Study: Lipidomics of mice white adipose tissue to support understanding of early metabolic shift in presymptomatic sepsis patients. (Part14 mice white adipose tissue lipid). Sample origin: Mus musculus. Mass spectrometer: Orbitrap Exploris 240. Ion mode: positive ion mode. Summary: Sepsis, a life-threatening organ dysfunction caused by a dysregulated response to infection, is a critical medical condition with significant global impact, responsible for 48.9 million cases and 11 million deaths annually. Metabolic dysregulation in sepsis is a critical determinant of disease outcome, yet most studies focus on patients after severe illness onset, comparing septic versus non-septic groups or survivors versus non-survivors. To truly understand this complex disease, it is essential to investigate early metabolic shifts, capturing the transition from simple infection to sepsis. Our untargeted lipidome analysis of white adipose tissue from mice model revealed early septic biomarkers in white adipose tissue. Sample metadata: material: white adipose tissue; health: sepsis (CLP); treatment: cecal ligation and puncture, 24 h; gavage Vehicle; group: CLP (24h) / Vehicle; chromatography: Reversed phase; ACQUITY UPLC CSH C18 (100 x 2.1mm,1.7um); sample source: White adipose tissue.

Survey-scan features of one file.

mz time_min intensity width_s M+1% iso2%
698.572 12.69 4.6e6 11 51 13
712.587 12.69 1.3e6 11 53 16
427.284 12.71 4.1e6 10 28 6
984.237 12.73 5.6e6 14 94 82
1040.299 12.73 2.6e6 11 95 91
1013.269 12.73 1.0e6 11 - -
688.552 12.73 8.0e5 13 51 -
796.585 12.75 5.6e6 13 51 15
1012.268 12.77 1.1e6 10 - -
1014.267 12.77 9.5e5 11 60 32
717.561 12.78 9.0e5 14 20 -
718.599 12.79 1.0e6 39 46 -
691.570 12.80 1.0e6 12 - -
716.557 12.81 1.8e6 17 - -
596.516 12.81 1.1e6 11 17 -
639.497 12.83 1.0e6 17 - -
615.439 12.84 2.9e6 12 37 13
634.541 12.84 2.5e6 11 46 -
690.567 12.84 2.1e6 13 - -
660.556 12.84 1.1e6 13 45 -
365.269 12.84 9.9e5 11 24 -
599.465 12.85 5.5e6 12 41 10
622.541 12.85 2.3e6 11 42 -
838.632 12.85 1.4e6 17 55 -
864.648 12.88 8.5e5 19 56 18
1042.298 13.04 1.2e6 9 - -
1012.268 13.04 8.5e5 10 96 88
703.470 13.07 2.2e6 11 48 -
710.571 13.07 2.2e6 8 51 13
724.589 13.07 8.9e5 10 31 -
649.481 13.07 7.0e5 12 43 -
687.496 13.09 4.2e6 10 45 13
644.525 13.09 2.1e6 9 41 -
618.546 13.09 8.6e5 7 49 -
615.439 13.10 3.6e6 7 37 10
615.494 13.10 8.9e5 5 34 -
601.519 13.10 8.3e5 7 46 -
690.603 13.11 3.7e6 5 42 -
639.497 13.11 3.2e6 6 41 -
610.541 13.11 2.3e6 5 40 18
774.661 13.11 1.8e6 7 64 -
521.493 13.11 1.6e6 7 40 -
655.468 13.11 1.1e6 6 43 -
337.237 13.11 1.1e6 5 26 -
723.557 13.11 1.0e6 5 33 -
577.483 13.11 8.3e5 5 45 -
664.625 13.11 8.1e5 7 46 -
203.179 13.12 1.2e6 9 18 -
582.545 13.12 8.2e5 11 47 -
575.465 13.12 7.0e5 32 38 -
718.598 13.13 6.5e6 6 50 -
685.480 13.13 6.0e6 7 47 -
662.572 13.13 4.3e6 9 48 -
540.535 13.13 3.4e6 5 37 -
667.177 13.13 3.2e6 5 - -
669.176 13.13 1.7e6 4 40 20
662.608 13.13 1.2e6 8 49 -
570.510 13.13 1.1e6 12 - -
732.614 13.14 3.6e6 5 58 -
554.551 13.14 3.3e6 4 37 -
676.588 13.14 2.8e6 9 54 -
757.227 13.14 2.6e6 4 72 64
668.178 13.14 2.3e6 4 - -
762.661 13.14 1.4e6 7 - -
776.616 13.14 9.5e5 7 - -
778.576 13.14 9.2e5 8 - -
533.433 13.14 7.0e5 5 - -
711.496 13.15 3.9e6 5 42 16
517.459 13.15 3.1e6 5 40 -
638.535 13.15 2.3e6 5 36 -
725.567 13.15 1.4e6 7 - -
741.542 13.15 8.4e5 5 - -
802.657 13.15 7.4e5 3 - -
648.556 13.16 5.2e6 7 41 -
776.676 13.16 2.5e6 6 47 -
365.268 13.16 1.9e6 6 - -
770.630 13.16 1.2e6 5 - -
238.253 13.16 9.1e5 6 - -
816.637 13.16 8.9e5 8 - -
756.615 13.16 8.7e5 19 - -
787.668 13.16 7.8e5 5 57 -
1095.236 13.17 3.8e6 5 43 26
641.455 13.17 3.8e6 6 56 15
733.537 13.17 2.6e6 5 55 -
716.557 13.17 2.4e6 5 45 -
784.646 13.17 1.5e6 5 60 -
781.575 13.17 1.1e6 6 82 -
749.512 13.17 1.1e6 5 49 -
763.664 13.17 7.4e5 8 - -
1073.156 13.18 3.9e6 4 - -
1093.236 13.18 3.3e6 5 101 -
1113.333 13.18 3.1e6 7 - -
1073.187 13.18 3.0e6 4 - -
359.028 13.18 2.8e6 3 - -
1075.153 13.18 2.4e6 3 - -
355.070 13.18 2.3e6 3 - -
1075.458 13.18 2.0e6 3 - -
299.062 13.18 1.9e6 5 - -
1075.185 13.18 1.9e6 3 - -
1037.268 13.18 1.8e6 3 - -
1099.319 13.18 1.8e6 5 - -
1134.254 13.18 1.5e6 5 - -
268.978 13.18 1.4e6 4 - -
285.010 13.18 1.3e6 3 - -
708.513 13.18 1.1e6 14 - -
862.628 13.18 1.0e6 5 81 -
803.589 13.18 1.0e6 6 - -
759.567 13.18 8.3e5 17 - -
268.581 13.18 7.3e5 3 - -
1086.322 13.18 7.2e5 4 - -
605.551 13.18 7.2e5 4 - -
768.551 13.19 4.8e6 6 51 27
815.635 13.19 2.9e6 12 - -
1136.253 13.19 2.0e6 5 - -
203.086 13.19 1.9e6 5 - -
1039.270 13.19 1.6e6 5 - -
1492.133 13.19 1.3e6 3 - -
739.545 13.19 1.2e6 5 - -
1138.252 13.19 1.0e6 4 - -
819.657 13.19 9.3e5 5 - -
830.522 13.19 8.7e5 5 - -
677.555 13.19 8.2e5 20 - -
774.567 13.19 8.0e5 9 - -
603.498 13.19 7.8e5 5 - -
730.541 13.19 7.3e5 4 - -
641.512 13.20 2.9e6 5 44 -
967.210 13.20 2.5e6 3 90 88
790.534 13.20 1.0e6 5 - -
651.496 13.20 9.5e5 3 - -
784.580 13.20 8.9e5 5 - -
781.700 13.20 7.9e5 4 - -
1027.282 13.20 7.3e5 3 94 -
1040.301 13.21 6.4e6 4 102 87
646.541 13.21 5.0e6 5 50 -
722.629 13.21 4.5e6 5 58 -
754.575 13.21 3.5e6 6 50 -
554.514 13.21 3.4e6 4 32 -
537.488 13.21 3.3e6 4 36 -
702.568 13.21 3.1e6 6 - -
687.592 13.21 2.6e6 4 58 -
1058.256 13.21 2.0e6 3 - -
1014.266 13.21 1.4e6 4 - -
1012.269 13.21 1.3e6 4 73 -
778.692 13.21 1.2e6 5 - -
810.845 13.21 9.7e5 5 - -
389.397 13.21 8.6e5 29 - -
783.576 13.21 8.4e5 8 - -
707.523 13.21 7.2e5 6 - -
657.508 13.23 4.8e6 5 - -
727.585 13.23 3.2e6 5 - -
680.582 13.23 3.1e6 5 - -
764.676 13.23 2.4e6 5 - -
772.584 13.23 2.0e6 5 51 -
1060.255 13.23 1.7e6 3 54 35
624.237 13.23 1.7e6 5 - -
610.577 13.23 1.7e6 5 41 -
650.535 13.23 1.3e6 5 - -
625.237 13.23 1.1e6 6 63 -
465.430 13.23 1.0e6 3 - -
561.449 13.23 9.7e5 3 - -
779.577 13.23 8.8e5 8 - -
743.556 13.23 8.2e5 3 - -
559.470 13.23 7.7e5 6 - -
713.569 13.24 2.0e6 5 - -
556.494 13.24 9.2e5 4 - -
674.484 13.24 8.7e5 3 - -
435.420 13.24 8.2e5 3 - -
776.571 13.24 7.7e5 8 - -
604.531 13.25 7.9e5 4 - -
714.568 13.26 6.0e6 4 50 -
626.536 13.26 5.2e6 4 41 -
663.496 13.26 3.6e6 4 46 -
682.598 13.26 2.3e6 5 44 -
719.522 13.26 1.6e6 4 54 -
631.491 13.26 1.2e6 3 - -
746.607 13.26 1.1e6 3 - -
766.572 13.26 1.0e6 12 52 -
688.553 13.26 8.7e5 9 - -
832.611 13.26 8.4e5 11 - -
803.472 13.26 8.0e5 6 - -
313.274 13.26 7.2e5 5 - -
674.572 13.27 4.8e6 4 47 -
491.446 13.27 4.4e6 3 38 -
212.237 13.27 2.7e6 5 - -
796.584 13.27 2.3e6 5 63 -
568.567 13.27 1.9e6 3 - -
615.498 13.27 1.7e6 4 37 -
866.664 13.27 1.6e6 16 58 -
648.593 13.27 1.5e6 5 63 -
714.603 13.27 9.5e5 3 - -
827.107 13.27 8.0e5 6 - -
630.581 13.27 7.5e5 3 - -
813.685 13.28 1.8e6 5 61 -
774.252 13.28 1.7e6 3 73 78
823.604 13.28 1.5e6 9 - -
808.667 13.28 1.5e6 4 - -
822.601 13.28 1.4e6 5 - -
808.595 13.28 1.1e6 5 - -
1297.345 13.28 9.2e5 3 94 -
834.614 13.28 8.7e5 8 - -
